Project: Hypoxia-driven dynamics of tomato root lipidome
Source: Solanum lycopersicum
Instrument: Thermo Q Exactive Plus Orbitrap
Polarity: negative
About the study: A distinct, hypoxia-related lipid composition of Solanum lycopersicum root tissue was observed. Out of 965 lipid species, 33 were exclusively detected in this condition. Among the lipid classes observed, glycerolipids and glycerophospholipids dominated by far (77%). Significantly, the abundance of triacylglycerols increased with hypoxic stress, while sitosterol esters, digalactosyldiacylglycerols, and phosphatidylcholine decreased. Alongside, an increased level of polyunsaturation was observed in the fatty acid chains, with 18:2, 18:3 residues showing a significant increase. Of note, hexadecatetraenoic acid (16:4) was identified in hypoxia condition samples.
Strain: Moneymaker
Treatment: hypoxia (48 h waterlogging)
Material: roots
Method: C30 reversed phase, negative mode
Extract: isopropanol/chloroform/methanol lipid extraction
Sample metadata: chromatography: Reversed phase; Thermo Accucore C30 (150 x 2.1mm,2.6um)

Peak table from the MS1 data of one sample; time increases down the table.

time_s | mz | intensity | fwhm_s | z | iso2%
2412 | 115.9152 | 8.4e4 | 12 | - | -
2414 | 190.9273 | 6.8e4 | 39 | - | -
2415 | 117.9176 | 3.5e5 | 2 | - | -
2415 | 144.9280 | 7.6e4 | 12 | - | -
2416 | 117.9236 | 1.1e5 | 8 | - | -
2416 | 144.9162 | 9.5e4 | 12 | - | -
2416 | 115.9152 | 9.3e4 | 8 | - | -
2417 | 144.8653 | 8.8e4 | 16 | - | -
2418 | 115.9152 | 9.3e4 | 8 | - | -
2420 | 131.9143 | 2.3e5 | 7 | - | -
2420 | 116.9235 | 6.3e4 | 3 | - | -
2420 | 130.9276 | 2.5e5 | 18 | - | -
2421 | 145.0493 | 2.7e5 | 60 | - | -
2421 | 128.0338 | 1.1e5 | 5 | - | -
2421 | 144.9163 | 9.5e4 | 20 | - | -
2421 | 115.9606 | 6.9e4 | 8 | - | -
2421 | 144.9799 | 6.3e4 | 8 | - | -
2421 | 116.0339 | 5.8e4 | 5 | - | -
2422 | 117.9176 | 4.2e5 | 13 | - | -
2422 | 115.8793 | 9.9e4 | 8 | - | -
2426 | 134.9204 | 1.4e5 | 21 | - | -
2426 | 130.9276 | 2.4e5 | 5 | - | -
2427 | 115.9592 | 8.5e4 | 11 | - | -
2427 | 144.9779 | 8.0e4 | 10 | - | -
2427 | 113.0229 | 7.7e4 | 11 | - | -
2429 | 115.8783 | 9.8e4 | 21 | - | -
2429 | 193.9304 | 7.1e4 | 20 | - | -
2430 | 131.9143 | 2.4e5 | 11 | - | -
2431 | 130.9276 | 2.3e5 | 7 | - | -
2431 | 115.9150 | 9.4e4 | 16 | - | -
2431 | 115.9156 | 6.2e4 | 4 | - | -
2433 | 144.9168 | 8.1e4 | 4 | - | -
2433 | 134.8934 | 4.1e5 | 3 | - | -
2437 | 113.0229 | 7.2e4 | 14 | - | -
2440 | 117.9236 | 1.2e5 | 33 | - | -
2440 | 144.9160 | 1.0e5 | 8 | - | -
2440 | 293.1757 | 6.8e4 | 10 | - | -
2443 | 144.9792 | 8.3e4 | 18 | - | -
2446 | 115.9156 | 9.3e4 | 3 | - | -
2447 | 117.9176 | 4.3e5 | 20 | - | -
2447 | 131.9143 | 2.5e5 | 25 | - | -
2447 | 115.8782 | 8.7e4 | 12 | - | -
2447 | 193.9303 | 6.9e4 | 10 | 1 | -
2448 | 130.9276 | 2.5e5 | 14 | - | -
2448 | 115.9150 | 1.1e5 | 21 | 1 | -
2448 | 144.9172 | 9.1e4 | 8 | - | -
2448 | 115.9157 | 8.3e4 | 3 | - | -
2448 | 144.8649 | 7.7e4 | 5 | - | -
2448 | 190.9273 | 7.5e4 | 38 | - | -
2451 | 117.9349 | 5.1e5 | 3 | - | -
2451 | 117.9176 | 3.7e5 | 4 | - | -
2454 | 117.9349 | 5.3e5 | 3 | - | -
2455 | 117.9176 | 4.2e5 | 4 | - | -
2455 | 100.9244 | 2.7e5 | 9 | - | -
2457 | 134.8935 | 4.4e5 | 4 | - | -
2457 | 117.9176 | 4.0e5 | 5 | - | -
